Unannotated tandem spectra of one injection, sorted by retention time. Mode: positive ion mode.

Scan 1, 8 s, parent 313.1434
M/Z	INTENSITY
59.061	3
91.053	79
149.021	100
205.082	32
239.066	7
271.153	2
271.940	2
313.140	57

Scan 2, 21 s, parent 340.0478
M/Z	INTENSITY
71.038	9
73.035	5
88.064	10
90.061	6
105.091	2
126.036	2
141.065	3
177.043	35
179.040	100
181.037	34
196.066	4
198.062	2
232.044	5
234.042	5
285.048	9
287.042	16
340.045	6

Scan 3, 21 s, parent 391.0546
M/Z	INTENSITY
71.038	4
71.086	3
88.063	4
105.090	2
113.132	3
149.023	100
167.032	15
177.042	35
179.040	26
194.070	3
230.046	3
232.046	6
261.145	3
279.159	11
283.050	11
285.044	17
336.053	6
338.051	16
340.039	3
356.242	4
359.125	2
391.049	4

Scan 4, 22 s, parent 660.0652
M/Z	INTENSITY
112.894	67
114.893	45
201.931	30
246.790	30
262.766	19
318.720	34
320.719	52
322.711	34
418.452	19
446.051	20
470.576	42
510.581	32
512.561	27
525.671	22
526.551	98
528.541	100
544.519	22
551.810	39
586.490	23
628.243	18
643.271	18
660.074	60

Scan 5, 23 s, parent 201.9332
M/Z	INTENSITY
95.086	1
142.996	11
167.139	2
185.092	1
201.934	100

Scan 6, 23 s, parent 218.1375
M/Z	INTENSITY
55.056	7
83.049	2
85.027	16
98.975	44
101.062	7
111.044	10
123.083	22
129.055	14
136.109	11
136.940	100
137.098	12
140.000	10
151.086	6
158.076	9
158.993	9
183.098	29
183.142	10
200.058	24
201.113	28
201.143	14
218.134	34

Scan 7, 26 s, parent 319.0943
M/Z	INTENSITY
122.925	4
136.940	73
138.938	100
218.943	29
220.903	7
220.942	57
234.917	10
236.915	35
274.910	3
319.098	54

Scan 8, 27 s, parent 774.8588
M/Z	INTENSITY
136.940	9
218.942	12
234.917	15
300.946	15
308.852	4
316.921	43
332.894	14
398.924	16
414.901	19
480.756	3
480.933	21
496.902	42
504.810	3
512.870	10
528.860	4
578.755	6
578.906	40
594.877	54
610.830	3
610.857	7
676.881	31
774.859	100

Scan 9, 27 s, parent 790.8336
M/Z	INTENSITY
136.940	7
218.942	12
234.918	22
300.945	6
316.920	48
332.895	31
334.908	2
398.922	5
398.936	3
414.896	30
430.866	3
496.899	44
497.031	2
512.875	37
528.843	4
594.879	57
605.552	45
610.856	46
626.825	2
692.861	24
692.936	2
790.837	100

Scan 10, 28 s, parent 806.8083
M/Z	INTENSITY
136.938	8
218.947	4
234.918	24
316.921	33
332.896	51
356.851	3
414.898	31
430.871	10
512.786	2
512.872	49
528.847	28
610.753	2
610.853	82
626.828	41
708.739	3
708.786	3
708.827	25
746.715	2
746.805	2
776.770	2
806.814	100

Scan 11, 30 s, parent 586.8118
M/Z	INTENSITY
112.894	38
136.939	32
172.132	12
176.876	12
178.878	24
234.915	37
292.875	100
308.840	26
308.858	100
313.257	16
324.911	22
390.859	48
453.159	13
483.011	13
488.818	57
488.827	14
488.852	47
489.028	27
489.105	20
524.811	28
551.522	43
586.814	79

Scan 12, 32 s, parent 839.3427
M/Z	INTENSITY
425.137	51
453.168	100
839.342	13

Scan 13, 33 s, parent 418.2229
M/Z	INTENSITY
93.064	2
118.075	1
119.085	44
120.089	35
121.064	2
121.092	14
122.092	3
135.080	6
136.078	2
137.092	1
249.115	3
256.962	2
267.126	2
357.967	1
369.170	1
383.234	8
383.320	1
401.090	4
401.193	14
401.226	6
401.247	2
418.220	100

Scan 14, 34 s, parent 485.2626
M/Z	INTENSITY
71.062	23
99.090	1
177.125	1
185.010	3
219.040	1
221.044	1
245.041	1
283.171	1
305.074	1
425.074	2
425.131	20
443.147	2
468.253	1
468.359	2
485.265	100

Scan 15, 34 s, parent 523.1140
M/Z	INTENSITY
425.137	100
455.172	7
463.059	2
523.111	11

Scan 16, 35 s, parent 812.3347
M/Z	INTENSITY
425.134	100
426.141	91
453.175	4
454.175	5
627.540	2

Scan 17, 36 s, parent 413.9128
M/Z	INTENSITY
88.112	100
102.135	25
119.082	27

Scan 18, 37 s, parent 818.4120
M/Z	INTENSITY
119.086	9
135.081	2
267.124	2
281.141	5
387.182	26
404.205	17
415.212	100
432.239	53
818.410	36

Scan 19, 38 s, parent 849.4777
M/Z	INTENSITY
119.086	17
120.089	7
135.080	3
136.083	2
281.140	6
282.143	5
283.147	3
415.211	53
416.215	100
417.219	98
418.220	48
432.239	30
433.243	62
434.245	65
435.248	30
437.198	2

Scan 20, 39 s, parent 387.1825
M/Z	INTENSITY
69.036	1
77.040	1
79.055	1
83.050	1
93.070	2
103.055	1
105.071	48
119.050	3
121.064	8
129.051	2
133.063	2
147.066	2
175.016	11
201.129	1
231.076	3
267.123	4
275.070	4
281.102	2
331.130	39
369.171	2
369.203	1
387.186	100

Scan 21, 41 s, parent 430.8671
M/Z	INTENSITY
105.072	4
107.084	3
119.086	24
129.053	4
133.065	100
135.078	12
151.074	3
264.127	2
279.120	23
280.123	14
281.136	5
297.133	96
329.013	6
395.187	5
396.181	4
396.198	3
413.188	20
413.205	9
414.187	8
414.205	7
414.223	4
415.214	48

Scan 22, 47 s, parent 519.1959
M/Z	INTENSITY
416.216	5
437.194	100
459.175	17
502.291	5
519.198	28

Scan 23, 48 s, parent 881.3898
M/Z	INTENSITY
453.164	28
467.184	100
881.391	28

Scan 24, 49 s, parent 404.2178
M/Z	INTENSITY
105.071	3
121.065	2
175.016	11
231.076	3
275.069	4
331.131	59
387.193	100
404.215	13

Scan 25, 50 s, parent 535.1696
M/Z	INTENSITY
437.195	10
453.168	100
475.151	20
535.171	35

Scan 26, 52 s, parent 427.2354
M/Z	INTENSITY
59.062	19
119.090	1
133.086	1
284.180	1
410.316	1
427.233	100

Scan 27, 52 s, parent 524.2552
M/Z	INTENSITY
331.131	9
377.090	4
387.194	7
395.102	15
433.154	7
451.166	100
507.229	9
524.254	21

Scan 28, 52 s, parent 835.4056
M/Z	INTENSITY
419.178	2
420.189	5
421.145	2
421.214	100
437.194	76
453.167	3
835.398	98

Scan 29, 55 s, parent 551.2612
M/Z	INTENSITY
59.062	4
119.049	1
137.068	3
357.059	1
362.298	2
385.175	1
386.176	1
438.191	1
453.167	18
469.202	1
478.144	1
491.123	8
506.205	1
534.230	1
549.516	1
551.267	100

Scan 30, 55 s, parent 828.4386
M/Z	INTENSITY
119.085	10
199.107	2
223.969	2
263.130	16
281.139	2
372.314	5
397.203	73
414.227	100
415.210	52
432.238	36
437.188	3
438.197	6
460.275	8
741.467	8
828.438	69

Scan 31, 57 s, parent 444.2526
M/Z	INTENSITY
59.063	29
60.065	5
60.081	5
88.116	3
102.127	59
119.085	46
120.086	8
133.063	12
136.083	7
148.114	4
175.055	10
235.144	5
264.271	7
265.140	5
279.133	7
287.063	5
343.129	36
385.233	5
391.309	5
399.204	74
426.322	7
427.215	100

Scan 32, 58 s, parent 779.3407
M/Z	INTENSITY
365.138	55
381.113	7
437.193	100
779.343	35

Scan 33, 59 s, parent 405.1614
M/Z	INTENSITY
105.070	2
119.083	1
121.064	2
122.066	1
133.064	11
134.066	2
157.100	1
159.114	3
175.013	5
187.110	5
233.119	3
253.134	2
254.143	1
293.034	6
323.217	1
337.179	8
343.231	2
345.234	3
349.096	25
361.005	1
388.185	20
405.165	100

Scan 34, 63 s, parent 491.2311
M/Z	INTENSITY
59.063	16
409.175	3
430.943	1
431.212	1
431.248	2
432.216	7
473.300	1
489.706	2
491.235	100

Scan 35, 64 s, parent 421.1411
M/Z	INTENSITY
59.060	2
143.117	1
256.962	1
256.994	1
275.009	1
294.965	2
316.913	1
326.039	1
337.177	2
338.958	2
338.981	3
361.135	3
362.240	1
377.196	3
403.157	1
404.162	1
404.186	1
421.142	100

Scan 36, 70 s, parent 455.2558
M/Z	INTENSITY
59.063	45
59.090	1
314.239	2
395.240	1
437.366	1
455.257	100

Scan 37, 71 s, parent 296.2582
M/Z	INTENSITY
121.028	3
149.023	100
205.086	16
279.158	23
296.257	9

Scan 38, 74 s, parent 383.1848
M/Z	INTENSITY
59.062	2
81.071	4
109.098	2
121.099	2
131.086	5
133.065	34
157.101	3
159.119	9
187.115	5
201.091	3
231.098	8
233.117	11
249.112	27
256.953	2
278.922	4
301.141	100
323.007	2
347.299	2

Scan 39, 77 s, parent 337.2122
M/Z	INTENSITY
59.062	100
133.066	7
187.110	5
216.957	3
279.096	9
337.214	66

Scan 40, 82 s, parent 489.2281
M/Z	INTENSITY
59.062	20
105.069	2
119.084	2
120.087	1
133.064	4
134.068	1
135.078	1
178.134	1
215.144	1
249.112	7
250.113	6
282.136	1
309.170	2
369.159	2
375.119	1
415.218	2
416.218	8
431.160	1
431.178	1
472.278	10
487.672	1
489.224	100

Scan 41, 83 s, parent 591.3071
M/Z	INTENSITY
59.062	5
71.091	1
89.060	3
133.088	3
177.112	2
178.111	1
247.203	2
291.231	5
292.224	1
292.239	2
336.254	3
442.335	1
447.248	2
448.264	5
470.170	1
532.259	1
573.402	4
573.426	1
574.216	2
574.405	22
589.428	1
591.312	100

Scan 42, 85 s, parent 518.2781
M/Z	INTENSITY
88.076	2
88.113	60
104.106	2
119.083	7
146.983	6
219.157	3
281.137	2
313.274	12
313.292	3
381.291	7
415.211	5
431.175	2
441.324	3
459.251	33
518.284	100

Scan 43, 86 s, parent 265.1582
M/Z	INTENSITY
65.039	2
91.052	7
95.090	1
115.060	6
116.063	10
119.090	3
121.028	6
123.115	2
129.070	8
131.083	18
133.068	10
145.008	6
149.022	63
159.079	39
159.100	3
191.067	8
205.007	3
205.079	8
205.095	3
223.095	1
230.152	2
265.159	100

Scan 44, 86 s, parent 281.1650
M/Z	INTENSITY
98.979	2
121.029	5
122.032	3
123.031	3
149.023	50
150.026	84
151.028	100
205.083	4
206.087	9
207.091	20
264.148	2
281.165	31

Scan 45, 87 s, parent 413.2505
M/Z	INTENSITY
59.063	100
85.029	37
86.033	6
93.076	12
119.087	14
128.957	6
133.062	9
133.075	6
135.083	19
251.181	5
252.190	8
301.141	20
311.206	6
353.174	20
353.197	7
354.283	10

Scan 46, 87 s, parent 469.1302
M/Z	INTENSITY
59.063	2
133.087	1
283.172	1
284.177	2
328.253	1
328.297	1
349.169	23
365.115	1
367.184	2
409.100	1
409.170	2
469.134	100

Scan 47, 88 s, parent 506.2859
M/Z	INTENSITY
105.070	15
119.050	4
229.081	2
249.111	12
306.283	2
365.270	91
369.172	14
383.152	4
489.225	100
506.283	75

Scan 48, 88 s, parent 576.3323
M/Z	INTENSITY
88.113	22
149.021	17
150.025	6
205.085	13
206.096	7
279.158	13
280.157	21
280.274	5
281.159	13
298.188	8
298.273	8
413.297	6
455.182	49
479.392	16
479.410	9
496.414	13
496.433	24
516.245	16
518.317	12
518.344	7
559.238	5
576.328	100

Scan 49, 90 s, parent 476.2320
M/Z	INTENSITY
120.969	5
133.089	3
163.998	4
177.109	3
213.109	3
215.141	2
223.050	6
243.016	9
313.264	15
313.288	3
319.045	3
335.247	3
375.105	12
377.212	3
431.172	100
431.212	8
433.230	10
433.254	10
459.167	7
459.269	6
459.295	32
476.226	33

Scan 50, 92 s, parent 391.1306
M/Z	INTENSITY
71.086	5
121.028	3
149.022	100
167.032	15
279.156	7
391.129	43

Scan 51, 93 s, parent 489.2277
M/Z	INTENSITY
59.063	8
74.099	3
105.069	18
119.049	4
119.094	1
120.093	4
121.063	2
134.068	3
249.115	7
250.126	2
293.090	3
364.934	3
369.162	6
369.179	6
383.138	2
415.218	4
416.208	12
429.143	4
429.287	7
472.253	2
472.269	2
489.226	100

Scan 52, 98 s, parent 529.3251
M/Z	INTENSITY
59.063	6
88.112	1
173.023	1
201.113	2
230.246	1
283.267	1
284.269	1
300.280	1
340.300	1
387.278	1
387.299	1
388.292	14
441.160	1
453.333	1
466.342	1
469.132	2
470.287	3
473.139	3
511.301	1
511.332	1
512.308	1
529.324	100

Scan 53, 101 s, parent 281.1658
M/Z	INTENSITY
121.027	4
122.031	3
123.030	2
149.023	50
150.026	76
151.027	100
205.081	4
206.089	7
207.090	20
240.100	3
281.164	25

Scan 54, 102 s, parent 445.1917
M/Z	INTENSITY
85.028	13
145.049	4
205.041	3
223.055	10
257.028	2
271.202	5
279.109	6
333.059	4
335.182	5
368.281	3
389.125	30
445.188	100

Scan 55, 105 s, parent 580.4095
M/Z	INTENSITY
184.072	14
301.138	9
302.144	10
504.340	3
520.258	3
522.355	100
539.138	4
580.412	16

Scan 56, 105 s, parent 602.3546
M/Z	INTENSITY
119.086	10
146.980	1
271.139	2
324.212	4
324.226	1
405.210	2
421.207	9
423.207	2
423.215	4
437.212	1
466.192	2
485.262	7
503.222	1
520.319	3
539.291	2
540.218	4
540.238	1
540.259	3
542.216	3
544.341	23
557.292	23
602.347	100

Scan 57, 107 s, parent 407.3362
M/Z	INTENSITY
88.118	17
89.062	20
98.984	6
129.051	14
133.085	10
133.091	30
149.023	4
155.013	26
208.030	9
239.139	14
239.151	100
347.191	83
349.213	11
389.253	12

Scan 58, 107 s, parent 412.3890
M/Z	INTENSITY
59.063	42
85.033	7
100.112	5
102.133	4
109.108	1
371.222	7
394.280	2
395.316	21
412.394	100

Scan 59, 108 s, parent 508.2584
M/Z	INTENSITY
183.041	3
229.002	12
367.285	100
379.110	2
435.170	27
491.227	24

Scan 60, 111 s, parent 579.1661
M/Z	INTENSITY
88.113	4
117.007	2
301.140	100
435.166	2
457.203	3
458.204	16
518.258	4
519.258	15
549.158	11
579.168	27

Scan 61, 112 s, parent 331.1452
M/Z	INTENSITY
91.054	3
98.984	3
149.022	5
205.090	3
205.104	6
220.125	80
223.149	7
235.149	100
237.162	3
252.991	3
313.136	13
314.147	7
331.145	17

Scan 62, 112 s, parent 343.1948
M/Z	INTENSITY
59.060	2
109.096	1
123.039	2
127.084	2
138.997	3
155.973	1
163.069	2
163.081	1
165.024	2
240.237	7
265.248	2
283.259	2
301.138	13
302.141	57
325.271	2
325.313	1
343.196	100

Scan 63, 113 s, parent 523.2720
M/Z	INTENSITY
59.062	8
104.107	23
105.111	5
125.000	4
184.073	100
185.076	27
340.296	5
505.350	60
521.693	5
523.267	27

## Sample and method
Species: Mus musculus
Treatment: high-fat diet plus streptozotocin
Material: sciatic nerve
Time: 16 weeks of age
Strain: C57BL/6
Study: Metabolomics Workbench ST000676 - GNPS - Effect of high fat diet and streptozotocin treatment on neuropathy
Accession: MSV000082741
